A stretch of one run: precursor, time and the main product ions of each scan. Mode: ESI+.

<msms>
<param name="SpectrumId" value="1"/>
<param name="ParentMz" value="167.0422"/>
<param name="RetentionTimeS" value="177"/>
<mz>84.941 98.065 103.035 104.967 107.046 114.972 120.061 121.066 132.995 152.011</mz>
<intensity>1.00 0.05 0.13 0.06 0.06 0.06 0.07 0.08 0.10 0.06</intensity>
</msms>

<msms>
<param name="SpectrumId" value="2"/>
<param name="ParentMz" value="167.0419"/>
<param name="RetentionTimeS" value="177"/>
<mz>75.005 84.919 84.940 103.035 120.070 130.047 133.000 133.995 137.015 149.031</mz>
<intensity>0.11 0.08 1.00 0.20 0.12 0.08 0.12 0.09 0.11 0.16</intensity>
</msms>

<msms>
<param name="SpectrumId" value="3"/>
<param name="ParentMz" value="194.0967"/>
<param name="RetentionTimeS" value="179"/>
<mz>75.002 107.030 108.039 115.986 133.049 135.028 136.032 147.975 152.939 170.945</mz>
<intensity>0.10 0.24 0.07 0.08 0.07 1.00 0.14 0.06 0.07 0.09</intensity>
</msms>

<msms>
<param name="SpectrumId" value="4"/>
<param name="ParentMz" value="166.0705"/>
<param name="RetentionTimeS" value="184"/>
<mz>83.042 84.940 98.042 102.951 103.033 114.993 120.061 125.062 125.969 138.975</mz>
<intensity>0.08 1.00 0.07 0.15 0.07 0.07 0.11 0.09 0.07 0.08</intensity>
</msms>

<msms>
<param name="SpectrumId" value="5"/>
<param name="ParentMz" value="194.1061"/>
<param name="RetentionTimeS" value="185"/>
<mz>77.019 84.940 107.030 107.068 114.930 135.028 136.027 137.036 170.948 173.942</mz>
<intensity>0.05 0.06 0.85 0.05 0.06 1.00 0.12 0.10 0.05 0.05</intensity>
</msms>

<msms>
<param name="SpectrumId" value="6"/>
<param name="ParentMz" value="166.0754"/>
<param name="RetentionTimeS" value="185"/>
<mz>84.939 103.037 113.947 120.063 125.061 132.067 134.975 137.084 143.979 161.992</mz>
<intensity>1.00 0.14 0.09 0.30 0.06 0.08 0.07 0.07 0.07 0.07</intensity>
</msms>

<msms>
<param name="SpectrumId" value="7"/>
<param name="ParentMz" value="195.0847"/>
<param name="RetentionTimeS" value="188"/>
<mz>84.947 85.007 107.031 108.035 132.946 135.028 136.029 166.063 169.120 170.927</mz>
<intensity>0.07 0.09 0.97 0.08 0.09 1.00 0.12 0.07 0.09 0.08</intensity>
</msms>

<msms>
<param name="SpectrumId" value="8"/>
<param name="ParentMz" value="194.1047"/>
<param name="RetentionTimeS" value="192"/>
<mz>91.038 107.033 108.034 113.948 123.943 131.068 135.028 136.033 152.050 194.104</mz>
<intensity>0.08 0.48 0.09 0.05 0.08 0.07 1.00 0.12 0.06 0.18</intensity>
</msms>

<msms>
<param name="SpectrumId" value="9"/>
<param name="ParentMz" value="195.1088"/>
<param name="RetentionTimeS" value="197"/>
<mz>79.032 107.031 112.024 133.908 134.066 135.028 136.030 159.001 170.973 178.005</mz>
<intensity>0.05 0.34 0.05 0.06 0.07 1.00 0.11 0.07 0.05 0.08</intensity>
</msms>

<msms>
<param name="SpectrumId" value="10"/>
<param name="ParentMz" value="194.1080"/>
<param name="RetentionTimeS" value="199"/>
<mz>91.033 94.016 98.959 106.053 107.030 113.935 135.028 136.034 160.006 194.106</mz>
<intensity>0.10 0.14 0.09 0.12 0.69 0.08 1.00 0.14 0.10 0.09</intensity>
</msms>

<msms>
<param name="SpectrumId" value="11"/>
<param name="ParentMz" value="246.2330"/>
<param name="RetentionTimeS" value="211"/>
<mz>84.938 86.041 88.056 106.068 132.871 154.057 203.212 208.938 228.222 246.234</mz>
<intensity>0.08 0.05 0.31 0.21 0.04 0.06 0.04 0.04 0.22 1.00</intensity>
</msms>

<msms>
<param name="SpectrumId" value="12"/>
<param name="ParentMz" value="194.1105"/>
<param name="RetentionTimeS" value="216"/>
<mz>84.940 104.934 107.031 124.066 135.028 135.058 136.030 150.095 167.073 171.040</mz>
<intensity>0.07 0.06 0.87 0.06 1.00 0.06 0.24 0.09 0.07 0.07</intensity>
</msms>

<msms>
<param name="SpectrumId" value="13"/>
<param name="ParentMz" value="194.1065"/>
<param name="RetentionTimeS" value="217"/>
<mz>79.034 87.996 103.996 105.051 107.032 115.983 134.067 135.028 137.026 190.901</mz>
<intensity>0.09 0.07 0.06 0.14 1.00 0.05 0.07 0.57 0.05 0.07</intensity>
</msms>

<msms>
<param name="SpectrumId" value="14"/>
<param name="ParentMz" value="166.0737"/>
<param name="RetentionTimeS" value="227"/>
<mz>84.037 84.941 84.986 102.952 103.036 110.957 120.064 121.062 124.071 132.969</mz>
<intensity>0.05 1.00 0.07 0.06 0.09 0.07 0.26 0.06 0.19 0.05</intensity>
</msms>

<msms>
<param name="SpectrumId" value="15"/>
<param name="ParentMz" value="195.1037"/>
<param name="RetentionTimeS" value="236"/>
<mz>107.031 114.935 122.011 124.095 126.034 134.068 135.027 136.032 170.948 178.070</mz>
<intensity>0.56 0.06 0.08 0.12 0.08 0.07 1.00 0.11 0.07 0.08</intensity>
</msms>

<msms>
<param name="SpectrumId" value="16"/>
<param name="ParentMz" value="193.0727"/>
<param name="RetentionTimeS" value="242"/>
<mz>87.992 107.031 110.926 114.955 120.070 134.927 135.028 149.096 154.968 160.014</mz>
<intensity>0.06 0.27 0.10 0.07 0.08 0.07 1.00 0.06 0.06 0.08</intensity>
</msms>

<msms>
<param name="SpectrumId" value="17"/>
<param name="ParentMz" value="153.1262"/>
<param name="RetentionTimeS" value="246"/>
<mz>82.044 98.062 105.026 109.058 113.086 122.943 125.091 133.990 137.076 153.124</mz>
<intensity>0.09 0.09 0.05 0.08 0.07 0.09 0.12 0.09 0.11 1.00</intensity>
</msms>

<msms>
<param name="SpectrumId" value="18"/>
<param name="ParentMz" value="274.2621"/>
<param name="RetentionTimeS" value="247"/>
<mz>80.928 99.969 106.069 140.901 198.979 228.910 249.035 256.250 257.267 274.265</mz>
<intensity>0.09 0.09 0.17 0.16 0.09 0.09 0.09 0.19 0.09 1.00</intensity>
</msms>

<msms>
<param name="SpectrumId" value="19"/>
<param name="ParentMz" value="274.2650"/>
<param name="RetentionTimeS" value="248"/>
<mz>88.057 89.060 99.969 102.074 106.067 212.221 230.235 256.254 257.259 274.265</mz>
<intensity>0.10 0.02 0.02 0.04 0.11 0.03 0.02 0.13 0.04 1.00</intensity>
</msms>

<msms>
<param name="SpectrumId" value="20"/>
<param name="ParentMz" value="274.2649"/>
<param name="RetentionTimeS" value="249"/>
<mz>88.056 89.060 102.073 106.068 107.070 212.224 230.237 256.253 257.258 274.264</mz>
<intensity>0.14 0.02 0.04 0.13 0.02 0.01 0.04 0.18 0.03 1.00</intensity>
</msms>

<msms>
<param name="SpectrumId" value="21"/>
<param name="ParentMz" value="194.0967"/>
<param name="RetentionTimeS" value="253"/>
<mz>105.050 107.030 118.024 127.919 135.001 135.028 137.034 165.059 183.057 188.048</mz>
<intensity>0.06 0.33 0.07 0.08 0.06 1.00 0.07 0.07 0.08 0.05</intensity>
</msms>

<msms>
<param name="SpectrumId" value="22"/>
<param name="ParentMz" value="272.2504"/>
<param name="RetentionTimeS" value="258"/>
<mz>84.940 86.042 88.057 100.058 102.068 106.069 212.224 254.236 255.239 256.253</mz>
<intensity>0.17 0.19 0.15 0.38 0.11 0.33 0.13 1.00 0.31 0.31</intensity>
</msms>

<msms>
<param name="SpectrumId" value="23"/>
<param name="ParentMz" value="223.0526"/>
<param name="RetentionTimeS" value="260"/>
<mz>134.050 137.955 189.010 190.990 193.976 194.987 207.018 208.020 209.000 209.999</mz>
<intensity>0.14 0.14 0.18 1.00 0.13 0.21 0.84 0.19 0.54 0.28</intensity>
</msms>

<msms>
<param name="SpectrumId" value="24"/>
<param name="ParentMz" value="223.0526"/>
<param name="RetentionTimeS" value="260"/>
<mz>90.958 136.903 156.882 184.949 189.013 190.988 207.023 209.000 209.996 214.972</mz>
<intensity>0.10 0.12 0.09 0.10 0.09 0.97 0.90 1.00 0.23 0.21</intensity>
</msms>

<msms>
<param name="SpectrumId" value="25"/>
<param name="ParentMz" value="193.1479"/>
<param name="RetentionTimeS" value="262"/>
<mz>79.034 102.936 105.052 106.966 107.031 135.029 136.032 142.966 146.042 181.004</mz>
<intensity>0.12 0.08 0.20 0.09 0.93 1.00 0.35 0.11 0.15 0.09</intensity>
</msms>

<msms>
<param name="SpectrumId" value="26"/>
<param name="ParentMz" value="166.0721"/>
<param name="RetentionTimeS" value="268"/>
<mz>80.031 84.940 95.028 97.012 98.041 103.036 107.044 120.062 124.071 149.109</mz>
<intensity>0.08 1.00 0.08 0.13 0.11 0.08 0.15 0.22 0.08 0.08</intensity>
</msms>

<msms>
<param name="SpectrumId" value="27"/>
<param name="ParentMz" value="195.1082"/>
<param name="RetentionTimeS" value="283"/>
<mz>85.926 91.031 98.044 98.969 101.004 107.030 113.056 134.918 135.028 153.045</mz>
<intensity>0.07 0.07 0.11 0.08 0.07 0.97 0.07 0.08 1.00 0.07</intensity>
</msms>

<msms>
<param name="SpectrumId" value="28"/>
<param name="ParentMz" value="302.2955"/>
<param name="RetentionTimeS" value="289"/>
<mz>88.056 102.070 116.982 172.934 198.887 215.085 246.087 261.103 284.288 302.298</mz>
<intensity>0.19 0.19 0.10 0.11 0.10 0.12 0.11 0.15 0.46 1.00</intensity>
</msms>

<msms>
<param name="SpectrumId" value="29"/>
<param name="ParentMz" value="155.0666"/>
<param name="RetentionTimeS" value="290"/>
<mz>82.046 84.940 96.061 98.069 111.073 112.084 125.090 127.073 153.124 155.067</mz>
<intensity>0.62 0.47 0.36 0.13 0.17 0.13 0.20 0.17 1.00 0.25</intensity>
</msms>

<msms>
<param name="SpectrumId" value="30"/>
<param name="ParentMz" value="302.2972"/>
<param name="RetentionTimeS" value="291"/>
<mz>84.939 88.056 102.072 106.068 170.009 220.169 280.902 284.285 300.314 302.298</mz>
<intensity>0.04 0.13 0.04 0.25 0.03 0.03 0.03 0.09 0.03 1.00</intensity>
</msms>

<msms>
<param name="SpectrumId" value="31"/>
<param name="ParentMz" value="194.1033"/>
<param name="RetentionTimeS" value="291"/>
<mz>79.034 84.942 107.032 117.045 135.028 136.030 148.098 178.985 179.958 194.106</mz>
<intensity>0.06 0.06 0.76 0.07 1.00 0.13 0.06 0.06 0.06 0.10</intensity>
</msms>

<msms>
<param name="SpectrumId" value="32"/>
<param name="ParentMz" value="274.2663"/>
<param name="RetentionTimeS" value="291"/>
<mz>82.927 88.057 165.054 194.941 216.931 221.032 255.246 271.850 272.313 274.264</mz>
<intensity>0.11 0.15 0.11 0.09 0.09 0.11 0.10 0.09 0.11 1.00</intensity>
</msms>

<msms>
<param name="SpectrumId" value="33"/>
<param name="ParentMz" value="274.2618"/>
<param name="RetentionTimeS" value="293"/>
<mz>84.939 88.057 169.088 185.033 190.930 194.923 215.082 258.872 272.252 274.264</mz>
<intensity>0.09 0.09 0.08 0.11 0.10 0.11 0.09 0.09 0.09 1.00</intensity>
</msms>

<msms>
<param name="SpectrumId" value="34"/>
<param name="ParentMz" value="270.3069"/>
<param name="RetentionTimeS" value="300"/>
<mz>99.038 125.051 162.020 176.998 184.194 186.210 224.111 224.923 260.107 270.306</mz>
<intensity>0.07 0.09 0.08 0.09 0.09 0.69 0.09 0.15 0.07 1.00</intensity>
</msms>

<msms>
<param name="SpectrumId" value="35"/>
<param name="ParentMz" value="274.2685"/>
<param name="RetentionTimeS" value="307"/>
<mz>80.931 84.937 100.059 158.916 170.916 176.925 220.871 230.889 256.252 257.265</mz>
<intensity>0.34 0.39 0.29 0.65 0.27 0.28 0.33 0.29 1.00 0.27</intensity>
</msms>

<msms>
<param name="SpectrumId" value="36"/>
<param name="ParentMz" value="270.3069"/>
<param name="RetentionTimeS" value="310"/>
<mz>102.111 180.022 184.196 185.205 186.209 241.055 248.929 254.231 256.094 270.307</mz>
<intensity>0.07 0.02 0.03 0.02 0.24 0.02 0.02 0.03 0.03 1.00</intensity>
</msms>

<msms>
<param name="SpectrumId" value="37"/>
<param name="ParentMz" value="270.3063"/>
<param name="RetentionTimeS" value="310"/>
<mz>100.919 102.108 106.065 158.900 169.076 178.043 184.198 186.210 187.214 270.307</mz>
<intensity>0.01 0.04 0.01 0.01 0.01 0.01 0.02 0.19 0.04 1.00</intensity>
</msms>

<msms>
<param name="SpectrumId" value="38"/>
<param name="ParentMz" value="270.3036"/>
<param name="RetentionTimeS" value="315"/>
<mz>102.109 117.070 123.102 162.089 176.924 184.193 186.210 187.213 254.234 270.307</mz>
<intensity>0.12 0.03 0.02 0.02 0.03 0.05 0.45 0.05 0.02 1.00</intensity>
</msms>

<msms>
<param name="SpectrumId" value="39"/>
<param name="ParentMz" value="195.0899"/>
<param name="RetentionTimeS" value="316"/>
<mz>84.943 95.030 107.031 121.010 135.000 135.028 149.046 152.988 153.124 167.054</mz>
<intensity>0.17 0.29 0.28 0.16 0.09 1.00 0.16 0.08 0.10 0.16</intensity>
</msms>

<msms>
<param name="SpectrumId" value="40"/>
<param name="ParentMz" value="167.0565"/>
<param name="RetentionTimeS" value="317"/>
<mz>84.940 98.040 102.951 103.035 105.029 109.055 120.059 121.012 121.062 124.071</mz>
<intensity>1.00 0.08 0.07 0.16 0.09 0.07 0.12 0.22 0.13 0.23</intensity>
</msms>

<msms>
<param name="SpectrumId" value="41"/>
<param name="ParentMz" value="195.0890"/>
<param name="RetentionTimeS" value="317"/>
<mz>84.939 91.032 95.029 107.031 115.989 121.011 122.016 122.066 135.028 149.046</mz>
<intensity>0.09 0.07 0.35 0.46 0.07 0.33 0.09 0.06 1.00 0.11</intensity>
</msms>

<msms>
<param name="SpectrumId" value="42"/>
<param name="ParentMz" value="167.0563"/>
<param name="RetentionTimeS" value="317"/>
<mz>77.016 79.033 84.939 96.063 103.040 109.086 120.064 121.024 124.070 147.052</mz>
<intensity>0.08 0.21 1.00 0.09 0.12 0.07 0.13 0.09 0.17 0.08</intensity>
</msms>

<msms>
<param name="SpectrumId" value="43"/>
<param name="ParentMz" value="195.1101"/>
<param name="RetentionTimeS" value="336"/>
<mz>79.033 84.941 91.037 107.031 120.062 135.029 137.034 137.912 154.001 163.067</mz>
<intensity>0.08 0.10 0.15 0.52 0.11 1.00 0.09 0.08 0.08 0.07</intensity>
</msms>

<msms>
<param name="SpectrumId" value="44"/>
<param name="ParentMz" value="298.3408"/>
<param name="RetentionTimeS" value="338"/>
<mz>81.010 158.916 169.005 174.939 178.920 186.209 203.869 260.314 264.168 298.341</mz>
<intensity>0.08 0.08 0.11 0.07 0.08 0.19 0.09 0.09 0.08 1.00</intensity>
</msms>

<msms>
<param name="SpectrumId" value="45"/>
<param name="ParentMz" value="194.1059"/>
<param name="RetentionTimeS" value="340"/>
<mz>79.034 80.039 81.013 105.052 107.031 108.031 133.050 135.028 136.032 194.106</mz>
<intensity>0.16 0.13 0.10 0.12 0.83 0.11 0.12 1.00 0.08 0.09</intensity>
</msms>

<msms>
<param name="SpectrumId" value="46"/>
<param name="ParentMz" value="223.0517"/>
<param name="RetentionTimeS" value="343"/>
<mz>120.936 136.075 137.083 151.057 176.962 190.991 191.986 201.957 207.020 209.008</mz>
<intensity>0.53 0.52 0.49 0.57 0.78 0.98 0.73 0.59 1.00 0.52</intensity>
</msms>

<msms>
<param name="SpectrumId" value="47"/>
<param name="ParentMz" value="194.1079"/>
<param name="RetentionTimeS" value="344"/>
<mz>103.038 105.053 107.030 108.035 121.059 133.020 135.028 136.033 149.105 166.038</mz>
<intensity>0.05 0.07 0.42 0.07 0.06 0.05 1.00 0.03 0.06 0.03</intensity>
</msms>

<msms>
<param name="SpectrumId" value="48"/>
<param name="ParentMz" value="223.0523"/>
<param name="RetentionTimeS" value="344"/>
<mz>91.032 113.946 188.962 190.989 191.985 195.032 207.017 208.021 209.013 211.000</mz>
<intensity>0.22 0.27 0.26 1.00 0.30 0.29 0.75 0.44 0.37 0.22</intensity>
</msms>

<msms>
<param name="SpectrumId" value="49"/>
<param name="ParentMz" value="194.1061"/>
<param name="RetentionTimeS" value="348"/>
<mz>91.036 93.050 107.031 108.030 135.028 135.942 136.029 150.099 178.051 194.107</mz>
<intensity>0.06 0.06 0.73 0.06 1.00 0.08 0.06 0.08 0.05 0.23</intensity>
</msms>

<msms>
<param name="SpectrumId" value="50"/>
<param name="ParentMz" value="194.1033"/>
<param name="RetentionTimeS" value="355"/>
<mz>107.030 113.858 133.933 135.027 136.031 149.088 175.064 186.026 194.107</mz>
<intensity>0.56 0.07 0.05 1.00 0.11 0.06 0.05 0.05 0.08</intensity>
</msms>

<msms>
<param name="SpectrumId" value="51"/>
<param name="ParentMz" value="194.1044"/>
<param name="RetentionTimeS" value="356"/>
<mz>96.033 98.983 107.031 108.035 126.909 130.174 135.027 136.034 137.026 194.101</mz>
<intensity>0.07 0.07 0.58 0.09 0.07 0.07 1.00 0.20 0.06 0.06</intensity>
</msms>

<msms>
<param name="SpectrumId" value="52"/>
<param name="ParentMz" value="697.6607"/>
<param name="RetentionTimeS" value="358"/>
<mz>149.002 171.019 299.065 360.316 361.309 362.322 514.242 519.035 559.813 584.788</mz>
<intensity>0.08 0.10 0.09 1.00 0.09 0.11 0.11 0.11 0.08 0.09</intensity>
</msms>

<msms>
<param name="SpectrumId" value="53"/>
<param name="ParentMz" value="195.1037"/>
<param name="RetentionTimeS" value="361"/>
<mz>98.042 107.031 109.086 135.029 135.072 136.030 139.097 141.125 149.030 153.123</mz>
<intensity>0.03 0.14 0.06 1.00 0.03 0.11 0.09 0.04 0.05 0.06</intensity>
</msms>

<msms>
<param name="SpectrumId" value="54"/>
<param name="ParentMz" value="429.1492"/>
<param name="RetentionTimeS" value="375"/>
<mz>90.958 108.967 111.030 121.014 158.948 159.956 184.877 226.938 271.081 339.076</mz>
<intensity>1.00 0.08 0.14 0.18 0.52 0.10 0.08 0.12 0.09 0.10</intensity>
</msms>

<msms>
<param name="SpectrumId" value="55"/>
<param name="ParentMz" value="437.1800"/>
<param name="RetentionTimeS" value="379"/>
<mz>87.025 90.956 115.071 277.000 283.234 285.276 289.147 354.168 420.154 424.051</mz>
<intensity>0.94 0.72 0.82 0.90 0.76 1.00 0.78 0.70 0.88 0.96</intensity>
</msms>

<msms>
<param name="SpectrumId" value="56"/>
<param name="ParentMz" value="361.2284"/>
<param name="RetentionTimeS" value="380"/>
<mz>90.959 111.025 158.953 173.974 249.099 274.232 341.351 358.374 359.359 361.229</mz>
<intensity>0.41 0.05 0.14 0.04 0.04 0.06 0.05 0.05 0.10 1.00</intensity>
</msms>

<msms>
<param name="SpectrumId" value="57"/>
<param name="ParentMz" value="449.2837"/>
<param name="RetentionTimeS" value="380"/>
<mz>104.973 128.937 175.017 227.007 284.280 337.161 338.158 376.220 378.242 449.284</mz>
<intensity>0.07 0.44 0.11 0.09 0.10 0.08 0.09 0.08 0.07 1.00</intensity>
</msms>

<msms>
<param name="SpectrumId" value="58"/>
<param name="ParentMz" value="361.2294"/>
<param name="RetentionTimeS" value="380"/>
<mz>90.959 92.967 118.924 127.022 158.946 249.094 288.136 299.194 354.080 361.229</mz>
<intensity>0.13 0.02 0.02 0.03 0.07 0.04 0.02 0.03 0.03 1.00</intensity>
</msms>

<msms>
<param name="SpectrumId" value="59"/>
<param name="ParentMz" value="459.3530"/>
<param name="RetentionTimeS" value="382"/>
<mz>122.931 125.015 162.928 175.134 184.876 189.006 209.006 329.065 343.217 459.350</mz>
<intensity>0.05 0.05 0.10 0.05 0.06 0.08 0.08 0.05 0.07 1.00</intensity>
</msms>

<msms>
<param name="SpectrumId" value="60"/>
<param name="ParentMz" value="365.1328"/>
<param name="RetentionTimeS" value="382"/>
<mz>90.958 133.087 135.025 194.980 226.944 237.136 301.182 309.117 363.241 365.129</mz>
<intensity>1.00 0.10 0.11 0.10 0.07 0.09 0.10 0.07 0.05 0.20</intensity>
</msms>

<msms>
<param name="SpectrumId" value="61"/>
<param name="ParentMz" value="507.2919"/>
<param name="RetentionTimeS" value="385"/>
<mz>128.937 175.021 359.220 371.170 382.245 395.183 403.242 438.193 500.738 507.286</mz>
<intensity>0.21 0.10 0.09 0.10 0.11 0.10 0.15 0.15 0.11 1.00</intensity>
</msms>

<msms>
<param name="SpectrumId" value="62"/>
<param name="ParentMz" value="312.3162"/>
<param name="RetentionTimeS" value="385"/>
<mz>83.030 100.057 107.951 128.940 149.042 165.073 184.876 218.007 239.076 312.319</mz>
<intensity>0.14 0.07 0.08 0.07 0.07 0.09 0.12 0.08 0.08 1.00</intensity>
</msms>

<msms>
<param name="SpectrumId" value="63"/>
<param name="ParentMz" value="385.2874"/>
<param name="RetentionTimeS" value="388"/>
<mz>107.063 128.940 137.045 198.986 221.903 281.046 287.124 324.312 383.128 385.288</mz>
<intensity>0.08 0.09 0.10 0.08 0.09 0.13 0.09 0.07 0.07 1.00</intensity>
</msms>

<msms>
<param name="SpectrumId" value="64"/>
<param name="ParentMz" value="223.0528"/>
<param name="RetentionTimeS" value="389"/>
<mz>96.917 134.995 180.139 190.991 196.998 207.020 208.022 209.001 210.002</mz>
<intensity>0.23 0.17 0.16 0.78 0.12 1.00 0.31 0.86 0.15</intensity>
</msms>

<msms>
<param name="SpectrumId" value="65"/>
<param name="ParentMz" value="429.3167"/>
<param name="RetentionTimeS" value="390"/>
<mz>90.957 158.949 226.942 238.255 251.229 311.289 324.320 360.318 410.222 429.315</mz>
<intensity>0.35 0.25 0.18 0.07 0.04 0.04 0.03 0.06 0.03 1.00</intensity>
</msms>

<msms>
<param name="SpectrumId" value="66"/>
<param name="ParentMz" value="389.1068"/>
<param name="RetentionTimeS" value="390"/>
<mz>149.031 207.019 223.053 225.031 226.035 281.042 282.048 283.019 299.053 300.058</mz>
<intensity>0.13 0.32 0.52 1.00 0.21 0.17 0.13 0.11 0.35 0.13</intensity>
</msms>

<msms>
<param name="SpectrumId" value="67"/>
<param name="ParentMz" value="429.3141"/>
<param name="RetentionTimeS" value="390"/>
<mz>90.958 158.948 226.936 256.262 333.075 340.105 426.319 427.259 427.298 429.313</mz>
<intensity>0.14 0.09 0.12 0.03 0.04 0.04 0.03 0.04 0.07 1.00</intensity>
</msms>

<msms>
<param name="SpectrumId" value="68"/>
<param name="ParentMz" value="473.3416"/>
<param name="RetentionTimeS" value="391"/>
<mz>99.060 154.059 200.940 207.122 269.094 284.870 405.186 430.658 471.330 473.343</mz>
<intensity>0.03 0.03 0.11 0.03 0.03 0.04 0.03 0.03 0.04 1.00</intensity>
</msms>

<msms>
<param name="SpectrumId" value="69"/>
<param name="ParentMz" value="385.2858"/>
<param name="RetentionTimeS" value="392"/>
<mz>182.881 184.874 207.023 223.054 225.032 261.133 273.173 281.038 299.054 385.286</mz>
<intensity>0.11 0.07 0.21 0.22 0.44 0.07 0.07 0.10 0.21 1.00</intensity>
</msms>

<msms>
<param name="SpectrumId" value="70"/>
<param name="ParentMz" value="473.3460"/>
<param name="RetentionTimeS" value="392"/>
<mz>181.043 200.945 223.087 227.182 229.858 266.917 413.078 470.247 470.408 473.342</mz>
<intensity>0.06 0.35 0.08 0.06 0.06 0.06 0.06 0.07 0.07 1.00</intensity>
</msms>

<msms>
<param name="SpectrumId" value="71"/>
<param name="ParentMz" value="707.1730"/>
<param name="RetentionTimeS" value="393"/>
<mz>180.074 200.940 226.940 227.946 232.900 232.951 324.883 373.236 437.217 707.173</mz>
<intensity>0.15 0.14 0.16 0.14 0.15 0.11 0.11 0.11 0.15 1.00</intensity>
</msms>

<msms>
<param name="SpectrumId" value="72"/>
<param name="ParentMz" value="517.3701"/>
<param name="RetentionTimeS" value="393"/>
<mz>128.937 190.036 224.268 298.235 314.903 369.252 410.100 497.304 515.355 517.371</mz>
<intensity>0.20 0.07 0.08 0.09 0.08 0.08 0.06 0.07 0.13 1.00</intensity>
</msms>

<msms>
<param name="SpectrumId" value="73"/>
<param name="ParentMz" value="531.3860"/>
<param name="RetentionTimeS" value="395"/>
<mz>90.956 200.938 226.941 245.103 263.121 311.284 409.195 465.968 529.373 531.386</mz>
<intensity>0.08 0.22 0.08 0.08 0.08 0.10 0.08 0.11 0.12 1.00</intensity>
</msms>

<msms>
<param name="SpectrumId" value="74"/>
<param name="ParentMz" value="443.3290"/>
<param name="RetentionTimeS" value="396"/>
<mz>82.928 85.083 112.096 128.938 264.919 282.269 285.013 440.445 441.317 443.330</mz>
<intensity>0.05 0.04 0.04 0.09 0.04 0.04 0.03 0.03 0.14 1.00</intensity>
</msms>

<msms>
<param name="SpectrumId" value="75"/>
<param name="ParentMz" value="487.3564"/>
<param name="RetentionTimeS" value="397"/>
<mz>185.139 228.219 229.220 256.230 256.254 405.155 425.211 484.464 485.338 487.359</mz>
<intensity>0.07 0.14 0.07 0.06 0.06 0.05 0.04 0.11 0.13 1.00</intensity>
</msms>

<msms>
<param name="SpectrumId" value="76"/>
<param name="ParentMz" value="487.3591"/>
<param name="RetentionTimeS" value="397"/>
<mz>88.062 228.222 256.227 256.255 283.254 284.258 484.474 485.340 485.473 487.357</mz>
<intensity>0.02 0.14 0.02 0.03 0.14 0.03 0.07 0.03 0.07 1.00</intensity>
</msms>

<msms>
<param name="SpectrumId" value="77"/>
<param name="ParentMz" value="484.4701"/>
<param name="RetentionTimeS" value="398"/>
<mz>103.074 200.190 228.222 246.236 255.218 256.257 283.256 284.256 313.295 484.468</mz>
<intensity>0.14 0.27 1.00 0.20 0.39 0.28 0.73 0.31 0.14 0.64</intensity>
</msms>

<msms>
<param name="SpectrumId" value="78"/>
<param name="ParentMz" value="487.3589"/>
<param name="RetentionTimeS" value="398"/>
<mz>228.223 229.221 255.219 256.261 283.256 284.255 484.478 485.342 485.483 487.359</mz>
<intensity>0.12 0.03 0.03 0.07 0.12 0.05 0.07 0.03 0.04 1.00</intensity>
</msms>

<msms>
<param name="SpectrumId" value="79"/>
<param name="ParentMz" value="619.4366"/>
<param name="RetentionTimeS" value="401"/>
<mz>269.927 413.966 418.314 455.990 478.980 538.322 540.002 558.008 593.691 619.434</mz>
<intensity>0.07 0.10 0.09 0.09 0.07 0.08 0.22 0.14 0.08 1.00</intensity>
</msms>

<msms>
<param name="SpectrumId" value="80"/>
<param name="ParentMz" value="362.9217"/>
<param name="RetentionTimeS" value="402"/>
<mz>89.041 90.958 125.004 158.951 168.174 184.878 226.149 226.935 343.191 361.270</mz>
<intensity>0.06 1.00 0.05 0.27 0.05 0.05 0.05 0.12 0.05 0.18</intensity>
</msms>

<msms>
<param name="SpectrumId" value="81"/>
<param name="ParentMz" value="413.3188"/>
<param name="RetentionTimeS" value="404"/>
<mz>119.070 123.026 164.922 317.070 345.171 357.158 386.064 410.467 411.293 413.317</mz>
<intensity>0.10 0.07 0.12 0.06 0.10 0.06 0.11 0.09 0.18 1.00</intensity>
</msms>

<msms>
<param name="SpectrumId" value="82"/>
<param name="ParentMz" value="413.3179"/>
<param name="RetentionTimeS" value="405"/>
<mz>80.930 90.956 119.067 135.099 174.961 182.101 325.162 343.215 347.086 413.320</mz>
<intensity>0.07 0.08 0.09 0.08 0.06 0.07 0.07 0.15 0.07 1.00</intensity>
</msms>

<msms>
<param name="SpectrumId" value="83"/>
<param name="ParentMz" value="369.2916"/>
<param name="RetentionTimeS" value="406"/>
<mz>82.054 184.876 216.996 266.987 282.040 285.000 292.286 309.164 366.859 369.290</mz>
<intensity>0.10 0.57 0.10 0.22 0.09 0.16 0.13 0.14 0.12 1.00</intensity>
</msms>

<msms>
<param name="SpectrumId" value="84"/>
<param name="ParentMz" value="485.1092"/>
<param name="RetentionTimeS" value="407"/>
<mz>158.950 216.916 227.035 228.190 228.222 256.252 283.254 284.264 302.064 485.110</mz>
<intensity>0.03 0.02 0.02 0.01 0.03 0.02 0.05 0.02 0.02 1.00</intensity>
</msms>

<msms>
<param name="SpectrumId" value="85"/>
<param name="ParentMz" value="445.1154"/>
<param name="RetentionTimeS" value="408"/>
<mz>134.054 147.051 149.030 167.037 226.034 326.966 361.011 390.290 443.331 443.444</mz>
<intensity>0.05 0.08 0.05 0.08 0.05 0.08 0.05 0.05 1.00 0.07</intensity>
</msms>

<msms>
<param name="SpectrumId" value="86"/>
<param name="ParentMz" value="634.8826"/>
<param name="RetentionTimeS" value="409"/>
<mz>90.957 158.948 226.867 226.943 227.878 227.944 245.032 294.855 321.845 633.154</mz>
<intensity>0.25 0.59 0.28 1.00 0.11 0.16 0.10 0.36 0.11 0.33</intensity>
</msms>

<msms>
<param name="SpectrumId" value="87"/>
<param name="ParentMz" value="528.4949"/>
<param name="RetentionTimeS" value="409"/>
<mz>90.957 145.083 146.945 158.951 181.084 256.259 283.256 284.258 311.291 526.349</mz>
<intensity>0.44 0.13 0.14 0.19 0.20 0.30 1.00 0.35 0.19 0.14</intensity>
</msms>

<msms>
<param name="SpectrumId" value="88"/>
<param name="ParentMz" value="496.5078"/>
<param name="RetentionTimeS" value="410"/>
<mz>83.038 90.958 158.949 213.232 226.874 226.940 240.253 258.267 283.253 358.146</mz>
<intensity>0.28 0.45 1.00 0.09 0.09 0.24 0.10 0.08 0.10 0.10</intensity>
</msms>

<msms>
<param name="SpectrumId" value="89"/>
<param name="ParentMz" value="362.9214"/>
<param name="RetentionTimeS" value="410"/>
<mz>90.958 92.965 109.086 134.986 158.950 165.035 184.878 224.870 226.940 360.321</mz>
<intensity>1.00 0.05 0.04 0.05 0.33 0.04 0.05 0.06 0.19 0.04</intensity>
</msms>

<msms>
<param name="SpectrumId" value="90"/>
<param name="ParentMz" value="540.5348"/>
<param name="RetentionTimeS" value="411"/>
<mz>102.074 200.940 256.253 257.256 283.256 284.260 284.287 285.293 311.288 540.531</mz>
<intensity>0.07 0.86 1.00 0.22 0.47 0.16 0.66 0.20 0.67 0.88</intensity>
</msms>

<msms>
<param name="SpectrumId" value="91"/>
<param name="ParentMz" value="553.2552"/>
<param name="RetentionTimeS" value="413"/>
<mz>158.945 158.988 238.130 334.166 419.184 420.182 550.629 551.366 551.634 553.255</mz>
<intensity>0.07 0.04 0.07 0.05 0.11 0.06 0.23 0.05 0.13 1.00</intensity>
</msms>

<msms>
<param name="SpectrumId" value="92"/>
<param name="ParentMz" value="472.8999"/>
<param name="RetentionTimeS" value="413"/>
<mz>161.039 165.074 184.876 200.941 226.179 240.221 391.213 471.115 471.328 471.356</mz>
<intensity>0.10 0.15 0.15 0.61 0.14 0.16 0.10 0.12 1.00 0.78</intensity>
</msms>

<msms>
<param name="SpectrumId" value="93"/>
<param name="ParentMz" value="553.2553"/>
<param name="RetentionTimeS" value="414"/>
<mz>99.026 128.936 200.938 268.292 419.178 420.182 550.375 550.631 551.626 553.256</mz>
<intensity>0.05 0.06 0.06 0.05 0.12 0.05 0.06 0.24 0.21 1.00</intensity>
</msms>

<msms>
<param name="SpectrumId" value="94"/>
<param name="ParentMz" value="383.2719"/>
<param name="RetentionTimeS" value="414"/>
<mz>244.835 307.148 325.162 340.347 341.361 345.098 347.178 381.243 381.283 383.269</mz>
<intensity>0.08 0.07 0.06 0.07 0.06 0.07 0.05 0.06 0.08 1.00</intensity>
</msms>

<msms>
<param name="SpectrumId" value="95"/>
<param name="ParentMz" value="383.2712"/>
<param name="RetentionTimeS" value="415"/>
<mz>80.928 95.064 161.081 186.869 266.160 300.959 302.036 323.142 337.216 383.271</mz>
<intensity>0.07 0.05 0.07 0.09 0.07 0.09 0.05 0.08 0.05 1.00</intensity>
</msms>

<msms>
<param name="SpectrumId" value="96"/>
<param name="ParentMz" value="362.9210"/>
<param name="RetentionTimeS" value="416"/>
<mz>90.957 158.949 184.872 199.046 226.941 284.288 307.136 310.310 361.151 361.255</mz>
<intensity>1.00 0.40 0.04 0.04 0.26 0.04 0.03 0.04 0.04 0.06</intensity>
</msms>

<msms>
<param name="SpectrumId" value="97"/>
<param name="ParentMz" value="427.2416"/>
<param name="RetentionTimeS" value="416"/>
<mz>83.041 90.957 158.949 168.102 223.009 226.942 301.134 315.113 425.285 427.242</mz>
<intensity>0.10 1.00 0.54 0.07 0.08 0.16 0.08 0.13 0.29 0.12</intensity>
</msms>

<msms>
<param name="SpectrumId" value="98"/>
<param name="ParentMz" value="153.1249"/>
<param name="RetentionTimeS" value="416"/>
<mz>80.029 83.043 94.045 96.061 108.036 111.074 125.093 126.100 137.070 153.124</mz>
<intensity>0.02 0.04 0.02 0.14 0.02 0.06 0.05 0.02 0.03 1.00</intensity>
</msms>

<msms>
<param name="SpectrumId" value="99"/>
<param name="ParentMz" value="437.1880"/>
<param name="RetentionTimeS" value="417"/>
<mz>169.075 184.877 252.115 252.865 255.118 371.185 372.245 375.084 391.180 437.190</mz>
<intensity>0.06 0.54 0.08 0.15 0.07 0.06 0.07 0.07 0.07 1.00</intensity>
</msms>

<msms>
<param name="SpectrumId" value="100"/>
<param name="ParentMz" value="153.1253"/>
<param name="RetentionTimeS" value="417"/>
<mz>78.015 79.036 96.062 111.072 112.077 124.087 125.091 136.093 137.091 153.124</mz>
<intensity>0.02 0.04 0.09 0.04 0.02 0.03 0.14 0.02 0.04 1.00</intensity>
</msms>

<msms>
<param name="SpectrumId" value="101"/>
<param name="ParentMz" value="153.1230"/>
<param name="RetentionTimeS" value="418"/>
<mz>80.028 94.044 96.062 98.064 109.059 111.073 112.080 121.063 125.091 153.124</mz>
<intensity>0.02 0.02 0.18 0.04 0.01 0.02 0.05 0.03 0.11 1.00</intensity>
</msms>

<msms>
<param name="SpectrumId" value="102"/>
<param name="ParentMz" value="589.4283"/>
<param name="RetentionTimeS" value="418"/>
<mz>90.959 250.166 250.868 252.867 318.851 320.861 464.228 585.438 587.557 589.426</mz>
<intensity>0.08 0.15 0.09 0.26 0.11 0.10 0.08 0.13 0.28 1.00</intensity>
</msms>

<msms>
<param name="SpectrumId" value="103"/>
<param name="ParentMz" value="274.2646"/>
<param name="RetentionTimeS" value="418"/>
<mz>88.056 106.068 124.070 136.068 195.172 212.223 230.233 255.243 256.254 274.263</mz>
<intensity>0.32 0.17 0.08 0.06 0.07 0.06 0.08 0.14 0.24 1.00</intensity>
</msms>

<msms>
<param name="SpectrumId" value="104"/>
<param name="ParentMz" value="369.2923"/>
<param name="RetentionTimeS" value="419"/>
<mz>85.081 107.953 158.952 169.976 184.880 235.088 280.153 310.153 324.315 369.296</mz>
<intensity>0.06 0.07 0.08 0.08 0.47 0.06 0.06 0.09 0.07 1.00</intensity>
</msms>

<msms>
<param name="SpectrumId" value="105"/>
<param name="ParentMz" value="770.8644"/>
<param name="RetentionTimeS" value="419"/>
<mz>90.958 158.950 200.941 226.943 227.940 228.946 336.921 362.921 430.913 437.181</mz>
<intensity>0.19 0.21 0.17 1.00 0.07 0.06 0.06 0.15 0.27 0.07</intensity>
</msms>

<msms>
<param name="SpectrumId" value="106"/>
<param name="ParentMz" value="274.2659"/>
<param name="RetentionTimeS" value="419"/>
<mz>88.056 89.060 100.057 102.073 186.079 212.989 213.222 254.241 256.254 274.263</mz>
<intensity>0.17 0.05 0.11 0.06 0.06 0.07 0.08 0.11 0.12 1.00</intensity>
</msms>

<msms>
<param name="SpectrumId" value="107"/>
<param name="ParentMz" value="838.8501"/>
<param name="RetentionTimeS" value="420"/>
<mz>90.957 158.948 200.941 226.940 227.951 294.934 336.914 362.922 430.906 498.901</mz>
<intensity>0.15 0.13 0.17 1.00 0.06 0.13 0.10 0.30 0.25 0.11</intensity>
</msms>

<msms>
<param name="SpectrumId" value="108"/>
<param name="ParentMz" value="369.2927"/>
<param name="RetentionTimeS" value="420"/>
<mz>109.084 141.058 166.048 167.150 184.875 200.186 283.017 285.008 331.224 369.293</mz>
<intensity>0.11 0.11 0.12 0.09 0.43 0.09 0.12 0.14 0.09 1.00</intensity>
</msms>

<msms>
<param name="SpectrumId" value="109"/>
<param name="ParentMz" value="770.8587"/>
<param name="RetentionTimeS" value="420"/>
<mz>90.955 158.952 200.941 226.942 294.850 336.917 362.926 430.908 437.183 499.865</mz>
<intensity>0.07 0.22 0.10 1.00 0.04 0.07 0.14 0.11 0.05 0.05</intensity>
</msms>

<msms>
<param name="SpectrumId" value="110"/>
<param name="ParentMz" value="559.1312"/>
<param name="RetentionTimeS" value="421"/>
<mz>80.928 90.957 106.947 158.952 223.048 226.938 283.253 311.290 357.139 559.131</mz>
<intensity>0.01 0.03 0.01 0.02 0.01 0.01 0.01 0.01 0.02 1.00</intensity>
</msms>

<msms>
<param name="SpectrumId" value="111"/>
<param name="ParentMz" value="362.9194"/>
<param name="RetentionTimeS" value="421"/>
<mz>90.958 92.963 158.949 163.025 226.270 226.940 284.281 307.145 361.140 361.316</mz>
<intensity>1.00 0.02 0.41 0.03 0.03 0.13 0.03 0.03 0.05 0.03</intensity>
</msms>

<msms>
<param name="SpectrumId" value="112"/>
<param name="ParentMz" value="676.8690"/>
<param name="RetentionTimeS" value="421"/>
<mz>90.958 128.940 158.947 200.940 226.939 301.201 336.921 404.915 517.415 660.707</mz>
<intensity>0.05 0.03 0.04 1.00 0.05 0.07 0.30 0.07 0.04 0.04</intensity>
</msms>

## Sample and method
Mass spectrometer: maXis
This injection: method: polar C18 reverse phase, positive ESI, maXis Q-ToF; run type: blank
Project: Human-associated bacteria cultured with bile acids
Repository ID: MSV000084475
